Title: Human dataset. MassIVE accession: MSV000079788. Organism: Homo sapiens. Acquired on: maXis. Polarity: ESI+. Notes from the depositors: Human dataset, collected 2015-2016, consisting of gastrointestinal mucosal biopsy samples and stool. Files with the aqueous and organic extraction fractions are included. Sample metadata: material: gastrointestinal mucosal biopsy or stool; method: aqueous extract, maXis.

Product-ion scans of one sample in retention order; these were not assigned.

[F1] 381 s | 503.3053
above 20% of base peak: [99.0390 102.0683 121.0426 122.0582 124.0789 130.0419 131.0582 131.1090 133.0854 137.0616 144.0752 145.0184 146.0915 152.0592 160.0481 166.0887 174.0688 175.0823 177.1111 182.0623 183.0599 184.0644 196.0849 206.9998 207.0523 218.0973 232.1291 233.0678 240.1170 262.1280 277.0972 403.2142 419.2253 481.2687 482.2508 491.2653]

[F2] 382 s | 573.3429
above 20% of base peak: [102.0666 124.0792 133.0854 144.0759 146.0940 155.0980 166.0877 177.1115 188.1011 189.0423 221.1366]
5-20%: [131.0619 137.0598 145.0172 149.0837 168.1040 174.0721 175.0879 196.0851 199.0962 210.1117 218.0983 219.1124 233.0676 243.1200 262.1245 277.0966 287.1460 328.1609 349.1837 393.2065 437.2343 525.2889 526.2827 560.3085 569.3085]

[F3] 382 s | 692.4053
above 20% of base peak: [102.0669 124.0796 133.0852 144.0753 146.0921 166.0893 177.1104 188.1022 199.0931 210.1148]
5-20%: [134.0903 137.0574 139.0307 155.0998 159.0989 161.0468 168.1080 175.0884 178.1153 190.1209 196.0836 203.1001 221.1385 232.1303 233.0696 235.7918 251.0808 254.1422 265.1635 287.1476 303.1365 331.1762 419.2258 441.2408 613.3414 657.3626]

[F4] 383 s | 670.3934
above 20% of base peak: [102.0664 124.0789 133.0853 144.0756 146.0931 155.0990 166.0894 177.1116 188.1025 210.1158 221.1371]
5-20%: [117.0891 131.0585 134.0889 137.0646 145.0188 152.0555 168.1050 174.0711 175.0907 178.1142 182.0651 192.0925 196.0834 218.0979 232.1276 233.0681 235.7935 250.8073 254.1413 331.1645 349.1815 393.2118 569.3115 657.3679 657.6906]

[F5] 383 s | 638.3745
above 20% of base peak: [102.0673 124.0799 133.0853 144.0768 146.0928 166.0891 168.1059 177.1119 221.1369 233.0679]
5-20%: [113.0615 117.0886 129.0422 134.0889 152.0604 155.0979 175.0906 178.1146 188.1043 190.1157 196.0863 199.1163 205.0780 207.0491 210.1141 232.1271 251.0425 251.0770 262.1236 349.1831 393.2065 602.0215 604.8303 613.3439 623.3474 635.6934]

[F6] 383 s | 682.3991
above 20% of base peak: [102.0674 124.0801 133.0852 144.0756 177.1119]
5-20%: [113.0580 131.0634 146.0927 155.0976 159.0986 166.0883 168.1066 174.0689 178.1162 188.1008 190.1199 191.7675 210.1130 212.1330 221.1371 232.1266 233.0690 235.7909 254.1464 262.1209 306.1503 331.1749 350.1893 358.1751 393.2116 463.2391 481.2645 601.3265 622.0241 670.3699 679.2061]

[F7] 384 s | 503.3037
above 20% of base peak: [87.0262 102.0629 111.0411 124.0799 131.0590 133.0849 137.0555 139.0367 139.0517 144.0761 145.0148 146.0633 146.0953 152.0587 161.0663 166.0869 174.0712 175.0848 177.1125 189.0441 190.0897 195.0593 195.0887 196.0863 221.1395 227.1065 233.0679 240.1073 251.0809 334.9118 349.1805 350.1788 394.2086 437.2327 453.2158 481.2641]

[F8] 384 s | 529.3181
above 20% of base peak: [102.0669 124.0807 131.0569 133.0845 137.0605 138.0288 140.0277 144.0783 146.0940 152.0596 161.0445 166.0909 168.1073 174.0713 177.1120 189.0451 196.0821 199.0881 232.1312 233.0726 240.1104 251.0764 262.1239 277.0936 321.1210 394.2105 437.2302 447.2387 481.2590]
5-20%: [139.0501 143.0706 183.0595 218.0945 249.1159 286.1313 305.1552]

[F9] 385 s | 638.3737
above 20% of base peak: [102.0672 124.0789 131.0628 133.0847 137.0617 144.0769 146.0920 155.1001 166.0896 175.0955 177.1111 188.1038 189.0449 210.1128 221.1383 232.1295 254.1433 551.3024 602.0201 613.3444]
5-20%: [89.0599 117.0922 139.0309 161.0755 174.0720 190.1166 199.0951 207.0582 235.7860 251.0832 276.1511 277.0959 314.9144 365.1489 393.2098 481.2648]

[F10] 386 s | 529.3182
above 20% of base peak: [102.0656 124.0803 131.0599 133.0842 139.0494 144.0770 145.0166 146.0937 152.0571 153.0777 163.0274 168.1067 174.0707 175.0853 177.1110 183.0816 188.1013 189.0424 196.0835 199.0893 207.0529 233.0693 262.1323 277.0977 303.1123]
5-20%: [117.0913 138.0301 166.0878 190.1153 218.0994 221.1395 240.1139 254.1459 350.1818 447.2222 481.2767]

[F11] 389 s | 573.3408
above 20% of base peak: [102.0686 113.0593 124.0808 133.0853 144.0753 146.0919 152.0602 162.0403 166.0891 174.0738 175.0911 177.1095 178.1152 189.0423 196.0823 212.1258 375.1906 469.2545 491.2603 526.2875 538.3149]
5-20%: [134.0888 138.0329 168.1022 182.0634 183.0565 218.1013 221.1358 222.1396 236.1275 259.0829 277.0936 329.1619 435.2083 437.2340 569.3132]

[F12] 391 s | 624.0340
above 20% of base peak: [622.0288]
5-20%: [477.9896 540.0044]
below 5%: [393.9704 415.9703 455.9842 475.9942 558.0140 624.0328]

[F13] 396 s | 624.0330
above 20% of base peak: [622.0284]
5-20%: [540.0044 558.0149]
below 5%: [393.9723 415.9719 455.9865 475.9914 477.9887 624.0316]

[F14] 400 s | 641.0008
above 20% of base peak: [102.0669 120.0822 129.0569 131.0565 133.0818 146.0949 152.0586 173.1288 191.1310 191.7737 195.1192 221.1329 230.1024 234.1283 235.7901 244.1051 250.8142 254.1386 305.1376 344.1749 351.8229 386.8207 392.4187 411.2560 420.7708 427.2169 462.9578 463.3647 534.3119 535.2366 581.9947 582.1120 599.3804 602.0360 602.0877 637.9695]

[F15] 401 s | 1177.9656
above 20% of base peak: [120.0804 129.1016 172.0633 181.0605 197.1276 201.1241 216.0960 286.1417 299.1328 356.1481 378.1713 397.6977 533.2823 630.3599 630.9019 631.4109 712.3383 716.4398 736.1009 772.4052 772.9883 823.4986 823.9832 824.0192 889.0358 889.5226 931.0335 939.5458 997.0883 1047.0862 1047.6047 1049.1025 1075.5514 1104.1459 1104.6110 1173.3513]

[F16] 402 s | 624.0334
above 20% of base peak: [622.0292]
5-20%: [475.9930 477.9895 540.0056 558.0159]
below 5%: [393.9697 413.9775 415.9698 455.9858 624.0311]

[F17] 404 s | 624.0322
above 20% of base peak: [622.0291]
5-20%: [477.9901 540.0049]
below 5%: [393.9694 413.9776 415.9720 455.9877 475.9912 541.0089 558.0163 624.0311]

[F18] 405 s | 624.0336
above 20% of base peak: [622.0289]
5-20%: [477.9883 540.0052]
below 5%: [393.9690 455.9864 475.9929 558.0159 624.0291]

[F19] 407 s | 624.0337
above 20% of base peak: [622.0290]
5-20%: [540.0048]
below 5%: [393.9721 413.9760 415.9706 455.9861 475.9923 477.9873 558.0149 624.0303]

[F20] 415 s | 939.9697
above 20% of base peak: [120.0800 129.1018 187.1450 216.0970 259.1059 630.4196 698.7294 716.4433 716.9457 772.9781 773.4814 823.5104 889.0134]
5-20%: [104.0522 121.0831 136.0777 171.0776 186.1246 197.1315 199.0708 201.1251 228.1364 233.0656 242.1495 277.1190 299.1311 317.1485 328.1522 354.1687 400.1895 469.2286 574.3765 630.9172 824.0031 840.3956 889.5321]

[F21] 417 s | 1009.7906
above 20% of base peak: [101.0694 110.0719 120.0803 127.0511 129.1013 186.1239 187.0710 200.1447 215.1367 216.0974 228.1310 233.0617 242.1516 243.1319 259.1089 277.1136 287.0975 316.1159 345.1333 356.1845 373.1588 677.3488 716.4456 716.9396 717.4292 730.4173 823.5035 824.0057 824.5057 840.3876 889.0275 889.5349 890.0334 953.4775 996.5735 998.0637]

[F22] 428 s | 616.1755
above 20% of base peak: [557.1625 616.1761]
5-20%: [110.0716 111.0276 129.1034 130.1082 133.0922 191.1614 221.1340 282.1257 328.1427 380.3777 414.9169 416.8854 418.8586 434.2514 497.0682 540.0038 558.0100 558.1615 614.1824]
below 5%: [152.0550 303.8563 309.0824 311.9406 325.1434 344.0644 390.9576 393.7250 437.9545 477.1711 477.9888 492.4908 493.5602 528.1240 607.6877]

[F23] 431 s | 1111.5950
above 20% of base peak: [114.0528 120.0785 133.0581 136.0762 191.0996 199.1046 229.0780 244.0938 246.1056 250.1175 357.1366 357.1694 358.1299]
5-20%: [129.1047 159.0968 184.1131 187.0875 216.0954 217.0893 243.1339 245.0917 268.1317 278.1087 312.1605 313.1615 326.1311 343.1623 442.2220 558.2825 572.2612 784.8766 839.4137 899.4533 918.4458 1031.4794 1066.1671]

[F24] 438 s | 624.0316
above 20% of base peak: [622.0289]
5-20%: [477.9877 540.0054 558.0148]
below 5%: [393.9685 413.9773 455.9877 475.9946 541.0085 624.0325]

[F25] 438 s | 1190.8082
above 20% of base peak: [120.0818 129.1037 130.1095 155.0464 173.0914 183.1111 187.0607 187.1049 187.1449 214.1122 226.0839 227.0713 229.0798 230.0746 231.1172 233.0952 235.0982 238.0785 244.0913 246.0992 256.1279 263.0959 278.1251 326.1249 329.1384 357.1389 361.1418 369.2197 375.2113 470.2238 528.2280 536.1907 636.2715 708.2812 716.3148 925.6916]

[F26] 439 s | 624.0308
above 20% of base peak: [622.0289]
5-20%: [477.9879 540.0054]
below 5%: [331.9535 393.9687 413.9781 455.9890 475.9934 541.0062 558.0146 624.0321]

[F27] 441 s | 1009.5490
above 20% of base peak: [120.0791 121.0843 129.1023 136.0750 159.0889 185.0963 187.1421 197.1624 199.0691 201.1227 226.1218 239.1771 251.1140 285.1490 299.1393 329.1942 354.1875 373.1655 385.2413 388.1952 392.1707 412.2296 635.2719 716.3640 716.4321 716.9593 772.9738 822.3730 823.5029 824.5181 841.3921 889.5205]
5-20%: [227.0999 503.1944 889.0321 965.3395]

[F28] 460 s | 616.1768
above 20% of base peak: [557.1588 616.1749]
5-20%: [120.0734 129.0998 141.1031 175.0788 205.1019 205.1332 221.1341 276.8655 306.8891 339.2382 348.9089 381.8571 391.9776 407.9896 413.0826 420.8283 455.9026 466.9106 478.0002 484.4416 489.4655 498.1542 511.1977 511.4182 527.2327 548.5659 555.7913 558.1726 559.1583 578.9046 582.2326 582.7850 613.8902 614.1813]

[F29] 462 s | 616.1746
above 20% of base peak: [557.1629 558.1672 616.1744]
5-20%: [104.0505 129.1045 158.0921 167.0799 172.0739 179.8991 187.9746 188.1001 201.1253 237.1347 245.8654 275.1891 276.1705 284.1955 294.0905 296.9781 325.9258 364.9246 388.8553 393.9779 407.4672 410.3407 423.0604 429.2890 430.1058 460.8239 494.7416 498.1432 540.0199 540.3325 555.9274 603.5688 614.1703]

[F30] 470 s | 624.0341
above 20% of base peak: [622.0286]
5-20%: [477.9892 540.0051]
below 5%: [393.9699 413.9749 455.9858 475.9919 558.0140 624.0323]

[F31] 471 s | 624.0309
above 20% of base peak: [622.0288]
5-20%: [540.0039]
below 5%: [393.9703 415.9705 455.9886 475.9927 477.9887 558.0151 624.0354]

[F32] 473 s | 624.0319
above 20% of base peak: [622.0291]
5-20%: [540.0046]
below 5%: [393.9720 455.9863 475.9915 477.9890 558.0170 624.0316]

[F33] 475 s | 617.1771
above 20% of base peak: [136.9775 147.1167 174.0768 208.9389 210.1143 217.0334 225.9275 256.9312 277.0840 289.9516 290.0056 296.1006 321.0254 368.3713 371.9626 381.2943 393.9730 407.0573 415.9756 417.9225 440.4444 442.8996 446.9801 473.1668 474.9391 477.9894 494.1926 505.0021 539.9991 543.3480 557.1600 558.0100 558.1636 559.1856 563.5596 617.1801]

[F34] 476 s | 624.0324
above 20% of base peak: [622.0286]
5-20%: [540.0058]
below 5%: [331.9553 393.9704 415.9727 455.9869 475.9937 477.9884 541.0072 558.0178 624.0333]

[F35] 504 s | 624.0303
above 20% of base peak: [622.0283]
5-20%: [540.0045]
below 5%: [393.9710 415.9718 455.9868 475.9932 477.9897 558.0160 624.0322]

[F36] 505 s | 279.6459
above 20% of base peak: [104.1063 112.9912 118.9190 124.9984 136.9308 154.9410 162.9466 180.9558 184.0726]
5-20%: [72.0360 95.0843 105.1097 113.9934 130.0289 130.9985 135.0095 135.9190 149.0139 158.0397 163.0172 166.0620 167.0392 172.9496 174.9434 185.0744 186.0746 192.9573 198.9722 210.9671 226.0165 228.9781 236.9775 240.0268 240.0966 254.9896 264.0526]

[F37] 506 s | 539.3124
above 20% of base peak: [104.1061 483.2465]
5-20%: [105.1075 146.9812 184.0731 240.0972 268.0976 337.2724 439.1992 473.1919 484.2476 502.3349 509.7847 510.2776 539.3124]
below 5%: [175.1474 208.0827 228.1077 230.0295 238.0766 246.0476 271.1433 288.7735 293.0912 296.0598 300.1454 310.9363 319.2027 338.2731 344.9142 359.2614 433.6588 455.1882 482.7480 494.7241 510.7841]

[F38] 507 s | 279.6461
above 20% of base peak: [98.9824 104.1073 112.9908 124.9974 136.9298 162.9474 184.0732 192.9551 198.9671]
5-20%: [105.1089 118.9193 125.9781 130.0243 130.9975 133.0650 135.9216 149.0271 153.8272 154.9418 154.9614 163.0154 163.9533 165.0298 166.0583 172.9495 174.9408 180.9574 181.9650 185.0784 210.9684 216.9885 228.9869 236.9797 240.0297 246.0450 254.9980]

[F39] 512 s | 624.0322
above 20% of base peak: [622.0287]
5-20%: [540.0063 558.0160]
below 5%: [393.9689 455.9875 475.9932 477.9876 624.0340]

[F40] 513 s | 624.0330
above 20% of base peak: [622.0297]
5-20%: [477.9897 540.0055]
below 5%: [393.9700 415.9745 455.9847 475.9962 558.0154 624.0311]
